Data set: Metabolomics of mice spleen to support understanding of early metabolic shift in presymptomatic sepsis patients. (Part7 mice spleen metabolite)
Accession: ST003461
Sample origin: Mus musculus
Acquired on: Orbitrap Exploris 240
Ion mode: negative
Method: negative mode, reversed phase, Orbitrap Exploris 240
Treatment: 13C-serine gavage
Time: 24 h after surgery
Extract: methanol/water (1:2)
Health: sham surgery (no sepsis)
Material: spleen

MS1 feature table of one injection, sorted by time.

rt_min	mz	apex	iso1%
4.03	332.031	1.5e5	18
4.03	353.060	1.4e5	15
4.03	284.066	1.0e5	-
4.03	276.052	7.1e4	-
4.03	311.974	6.7e4	-
4.03	326.830	6.3e4	-
4.03	427.183	6.3e4	-
4.03	283.077	6.3e4	-
4.03	265.015	6.2e4	-
4.03	277.041	5.8e4	-
4.03	379.218	4.9e4	-
4.04	132.868	4.0e5	-
4.04	134.865	3.4e5	-
4.04	336.859	1.7e5	-
4.04	180.900	1.4e5	-
4.04	136.863	1.3e5	-
4.04	170.871	1.3e5	-
4.04	187.861	5.2e4	-
4.12	179.936	1.6e5	-
4.13	116.929	2.2e5	-
4.13	162.893	5.7e4	-
4.14	342.997	2.7e5	-
4.14	101.941	1.7e5	-
4.14	596.882	1.7e5	28
4.14	143.935	1.7e5	-
4.14	389.003	1.4e5	-
4.14	213.918	9.3e4	-
4.14	158.908	8.0e4	-
4.14	146.931	5.8e4	-
4.14	256.949	5.6e4	-
4.15	264.981	3.5e5	-
4.15	321.015	2.8e5	11
4.15	273.015	1.4e5	-
4.15	266.978	1.3e5	-
4.15	102.934	8.0e4	-
4.15	392.945	7.3e4	-
4.15	292.000	6.5e4	-
4.15	370.162	5.4e4	-
4.16	681.971	1.3e5	-
4.16	377.089	9.9e4	-
4.16	608.121	9.7e4	42
4.16	166.051	9.5e4	-
4.16	387.943	8.7e4	30
4.16	523.032	5.9e4	-
4.17	433.948	4.0e5	30
4.17	220.991	3.0e5	-
4.17	404.109	1.9e5	-
4.17	219.983	9.8e4	-
4.17	87.925	9.5e4	-
4.17	373.076	7.6e4	-
4.17	807.302	6.9e4	40
4.17	571.132	6.8e4	33
4.17	230.012	6.6e4	-
4.17	693.210	6.5e4	41
4.17	842.272	6.0e4	42
4.18	284.026	4.5e5	15
4.18	358.104	4.5e5	16
4.18	377.151	3.1e5	14
4.18	559.181	2.0e5	28
4.18	519.038	1.8e5	42
4.18	363.107	1.6e5	16
4.18	130.087	1.6e5	-
4.18	317.021	1.5e5	25
4.18	481.165	1.5e5	-
4.18	507.037	1.3e5	19
4.18	937.389	1.2e5	48
4.18	462.241	1.2e5	-
4.18	89.941	1.1e5	-
4.18	257.957	1.1e5	-
4.18	274.023	1.1e5	-
4.18	508.184	1.0e5	26
4.18	369.115	1.0e5	22
4.18	722.214	1.0e5	32
4.18	767.060	9.7e4	36
4.18	401.198	9.6e4	22
4.18	229.025	9.2e4	-
4.18	443.193	8.3e4	-
4.18	213.010	7.5e4	-
4.18	288.995	7.0e4	-
4.18	256.031	7.0e4	-
4.18	592.126	6.0e4	32
4.18	483.162	5.7e4	-
4.18	343.210	5.6e4	-
4.18	319.036	5.6e4	-
4.18	637.124	5.5e4	-
4.18	282.030	5.5e4	-
4.18	187.030	5.5e4	-
4.18	402.110	5.4e4	-
4.18	314.094	5.3e4	-
4.18	431.954	5.3e4	-
4.18	850.305	5.3e4	-
4.18	565.044	5.1e4	-
4.18	712.185	5.0e4	-
4.19	852.300	3.6e5	36
4.19	255.960	1.9e5	-
4.19	489.199	1.5e5	28
4.19	306.080	1.4e5	12
4.19	232.028	1.4e5	-
4.19	103.920	1.3e5	-
4.19	248.023	1.1e5	-
4.19	222.988	9.1e4	-
4.19	314.114	9.1e4	15
4.19	344.006	8.2e4	-
4.19	396.076	7.9e4	25
4.19	293.008	7.8e4	-
4.19	331.146	5.7e4	-
4.19	246.056	5.5e4	-
4.21	219.081	3.2e5	8
4.21	403.087	1.9e5	21
4.21	362.104	1.3e5	-
4.21	421.948	1.2e5	14
4.21	419.082	1.2e5	18
4.21	217.004	6.1e4	-
4.21	449.093	5.7e4	-
4.22	89.024	3.7e5	-
4.22	428.086	2.8e5	21
4.22	235.076	2.5e5	12
4.22	317.998	1.7e5	10
4.22	464.063	6.1e4	-
4.22	682.973	4.9e4	-
4.23	126.881	1.5e5	-
4.23	307.969	1.1e5	12
4.23	447.131	1.1e5	-
4.23	254.952	1.0e5	-
4.23	128.878	9.8e4	-
4.23	172.868	8.2e4	-
4.23	287.987	8.0e4	-
4.23	299.007	5.3e4	-
4.23	333.977	5.0e4	-
4.24	342.997	2.4e5	-
4.24	162.839	2.2e5	-
4.24	389.003	1.2e5	13
4.24	349.868	9.6e4	-
4.24	164.836	7.6e4	-
4.24	332.968	7.2e4	-
4.24	213.918	6.1e4	-
4.24	187.861	5.6e4	-
4.24	494.790	4.9e4	-
4.25	362.042	1.6e5	13
4.25	352.013	1.4e5	-
4.25	341.984	9.7e4	-
4.25	162.893	6.0e4	-
4.27	360.062	1.3e5	17
4.27	88.040	8.3e4	-
4.27	615.330	5.2e4	-
4.28	274.974	3.1e5	7
4.28	130.051	2.3e5	-
4.28	234.956	1.7e5	-
4.28	279.954	1.5e5	-
4.28	264.945	1.5e5	-
4.28	587.353	1.4e5	-
4.28	325.959	7.8e4	-
4.28	380.886	7.8e4	18
4.28	310.950	7.0e4	-
4.28	136.028	5.7e4	-
4.28	516.925	5.5e4	-
4.28	302.943	5.0e4	-
4.28	320.979	4.9e4	-
4.30	173.093	9.0e4	-
4.30	457.315	6.9e4	-
4.31	217.083	2.6e5	-
4.31	185.057	7.5e4	-
4.31	117.019	7.4e4	-
4.31	234.927	5.8e4	-
4.32	229.874	2.3e5	-
4.32	239.903	1.8e5	-
4.32	808.419	1.6e5	38
4.32	257.914	9.9e4	-
4.32	134.988	8.2e4	-
4.32	231.871	7.8e4	-
4.33	162.839	2.8e5	-
4.33	164.836	9.9e4	-
4.33	238.858	8.1e4	-
4.33	189.870	5.0e4	-
4.34	197.902	3.4e5	-
4.34	207.837	3.1e5	-
4.34	205.840	2.9e5	-
4.34	100.934	1.9e5	-
4.34	219.845	1.6e5	-
4.34	123.902	1.5e5	-
4.34	163.847	1.4e5	-
4.34	219.863	1.2e5	-
4.34	238.875	1.2e5	-
4.34	209.834	1.1e5	-
4.34	236.930	1.1e5	-
4.34	303.914	1.1e5	-
4.34	161.850	1.1e5	-
4.34	293.885	1.1e5	-
4.34	248.904	1.0e5	-
4.34	223.902	1.0e5	-
4.34	199.899	1.0e5	-
4.34	187.874	9.3e4	-
4.34	197.808	9.3e4	-
4.34	133.907	8.7e4	-
4.34	195.811	7.8e4	-
4.34	213.873	7.7e4	-
4.34	144.923	6.8e4	-
4.34	148.879	6.7e4	-
4.34	275.919	6.4e4	-
4.34	123.878	6.4e4	-
4.34	255.822	6.3e4	-
4.34	85.947	6.3e4	-
4.34	252.916	5.8e4	-
4.34	265.890	5.7e4	-
4.34	211.918	5.6e4	-
4.34	253.965	5.5e4	-
4.34	242.888	5.1e4	24
4.34	165.844	4.9e4	-
4.35	170.871	1.6e5	-
4.35	221.842	1.1e5	-
4.35	221.947	1.0e5	-
4.35	179.936	9.8e4	-
4.35	153.913	7.7e4	-
4.35	465.787	7.3e4	-
4.35	326.830	7.1e4	-
4.35	153.900	6.2e4	-
4.35	453.787	5.5e4	-
4.35	338.859	5.4e4	-
4.35	617.281	5.3e4	-
4.35	257.819	5.2e4	-
4.35	197.890	5.1e4	-
4.35	494.790	5.1e4	-
4.35	283.856	4.8e4	-
4.36	160.842	2.9e5	-
4.36	136.910	1.7e5	-
4.36	126.881	1.7e5	-
4.36	180.900	1.6e5	-
4.36	155.874	1.3e5	-
4.36	157.872	1.1e5	-
4.36	511.793	1.0e5	23
4.36	128.878	9.7e4	-
4.36	187.861	8.6e4	-
4.36	172.868	8.2e4	-
4.36	248.887	6.2e4	-
4.36	189.858	6.0e4	-
4.36	182.897	5.6e4	-
4.38	395.241	4.0e5	18
4.38	407.009	1.3e5	-
4.38	396.980	8.0e4	-
4.38	571.358	6.2e4	-
4.38	137.036	5.3e4	-
4.39	362.042	3.4e5	-
4.39	341.984	2.9e5	-
4.39	340.076	2.7e5	-
4.39	352.013	2.4e5	-
4.39	315.204	1.7e5	-
4.39	343.981	1.4e5	28
4.39	264.057	1.2e5	-
4.39	362.012	7.5e4	-
4.39	319.045	7.0e4	-
4.40	331.112	3.3e5	18
4.40	345.214	2.8e5	16
4.40	220.129	2.0e5	-
4.40	188.941	1.6e5	14
4.40	376.079	1.5e5	-
4.40	317.044	1.3e5	-
4.40	358.047	1.3e5	-
4.40	218.117	1.1e5	-
4.40	307.016	1.1e5	-
4.40	343.995	1.1e5	14
4.40	488.158	9.7e4	-
4.40	524.135	9.6e4	-
4.40	452.113	8.3e4	-
4.40	185.947	7.8e4	-
4.40	175.942	7.5e4	-
4.40	445.221	7.3e4	-
4.40	248.054	5.9e4	-
4.40	243.116	4.9e4	-
4.41	325.997	4.2e5	13
4.41	215.104	3.6e5	7
4.41	461.065	3.3e5	-
4.41	506.063	2.7e5	-
4.41	460.057	2.4e5	-
4.41	232.931	2.0e5	21
4.41	483.928	2.0e5	40
4.41	367.000	1.8e5	-
4.41	497.111	1.8e5	-
4.41	305.939	1.7e5	-
4.41	315.968	1.6e5	-
4.41	451.037	1.5e5	-
4.41	191.020	1.4e5	-
4.41	157.931	1.0e5	-
4.41	229.937	1.0e5	-
4.41	487.082	9.9e4	-
4.41	334.005	9.6e4	-
4.41	307.937	9.0e4	-
4.41	383.123	9.0e4	-
4.41	243.099	7.7e4	-
4.41	143.952	7.5e4	-
4.41	299.919	6.4e4	-
4.41	280.999	5.4e4	-
4.41	437.922	5.2e4	-
4.42	323.113	2.5e5	-
4.42	302.136	2.3e5	-
4.42	229.083	1.2e5	-
4.42	255.110	9.4e4	-
4.42	370.994	7.4e4	-
4.42	401.129	7.2e4	-
4.42	425.922	7.2e4	22
4.42	317.965	5.7e4	-
4.43	359.230	1.2e5	-
4.43	314.960	5.8e4	-
4.44	349.987	3.9e5	13
4.44	231.099	3.3e5	10
4.44	339.959	2.3e5	-
4.44	213.088	1.9e5	-
4.44	329.930	1.0e5	-
4.44	331.927	8.4e4	-
4.44	294.961	7.8e4	-
4.44	341.956	7.7e4	-
4.44	303.982	7.2e4	-
4.44	304.990	6.6e4	-
4.45	653.317	3.9e5	42
4.45	217.083	1.5e5	-
4.45	173.093	1.5e5	-
4.45	343.210	6.3e4	-
4.45	319.006	5.3e4	-
4.45	185.057	5.1e4	-
4.45	344.954	5.0e4	-
4.47	364.003	3.8e5	14
4.47	353.974	2.8e5	12
4.47	316.036	2.2e5	-
4.47	306.008	2.1e5	-
4.47	343.946	1.3e5	-
4.47	274.105	9.6e4	-
4.47	345.942	7.1e4	36
4.47	317.998	5.9e4	-
4.48	162.839	3.0e5	-
4.48	160.842	2.9e5	-
4.48	126.881	1.8e5	-
4.48	136.910	1.8e5	-
4.48	170.871	1.4e5	-
4.48	128.878	1.3e5	-
4.48	238.858	7.7e4	-
4.48	408.087	7.3e4	-
4.48	248.887	6.7e4	-
4.49	346.056	1.5e5	-
4.49	516.229	1.1e5	-
4.49	332.147	1.1e5	-
4.49	258.182	1.0e5	-
4.49	402.236	9.7e4	-
4.49	438.213	8.6e4	-
4.49	465.232	4.9e4	-
4.50	665.064	2.2e5	37
4.50	354.178	1.6e5	-
4.50	138.907	6.9e4	-
4.50	664.057	6.2e4	-
4.51	247.094	1.4e5	-
4.51	103.040	9.1e4	-
4.51	157.872	8.5e4	-
4.51	329.220	7.7e4	-
4.51	376.003	6.4e4	-
4.51	260.125	6.2e4	-
4.52	125.873	4.1e5	-
4.52	127.870	2.6e5	-
4.52	132.868	2.5e5	-
4.52	237.934	2.1e5	-
4.52	134.865	2.0e5	-
4.52	247.962	1.9e5	-
4.52	180.900	1.5e5	-
4.52	155.874	1.4e5	-
4.52	205.840	1.2e5	-
4.52	207.837	1.2e5	-
4.52	229.902	9.7e4	-
4.52	187.861	8.4e4	-
4.52	163.847	7.0e4	-
4.52	197.808	6.1e4	-
4.52	303.914	5.9e4	-
4.52	239.931	5.7e4	-
4.52	219.863	5.6e4	-
4.52	240.855	5.4e4	-
4.52	423.248	5.1e4	-
4.52	238.875	5.0e4	-
4.53	207.931	4.3e5	-
4.53	217.866	2.7e5	-
4.53	197.902	2.0e5	-
4.53	456.222	1.9e5	26
4.53	229.874	1.8e5	-
4.53	373.209	1.5e5	-
4.53	244.130	1.2e5	-
4.53	163.941	1.2e5	-
4.53	236.930	9.0e4	-
4.53	123.902	6.7e4	-
4.53	223.902	6.3e4	-
4.53	211.918	6.1e4	-
4.53	248.904	5.6e4	-
4.53	287.136	5.1e4	-
4.53	133.907	4.9e4	-
4.54	429.247	2.8e5	18
4.54	239.903	1.9e5	-
4.54	248.925	1.9e5	-
4.54	344.031	6.1e4	-
4.55	296.956	3.5e5	-
4.55	313.959	2.5e5	-
4.55	108.020	2.4e5	-
4.55	414.284	2.0e5	-
4.55	286.141	1.7e5	15
4.55	152.023	1.4e5	-
4.55	286.928	1.4e5	-
4.55	250.922	1.2e5	-
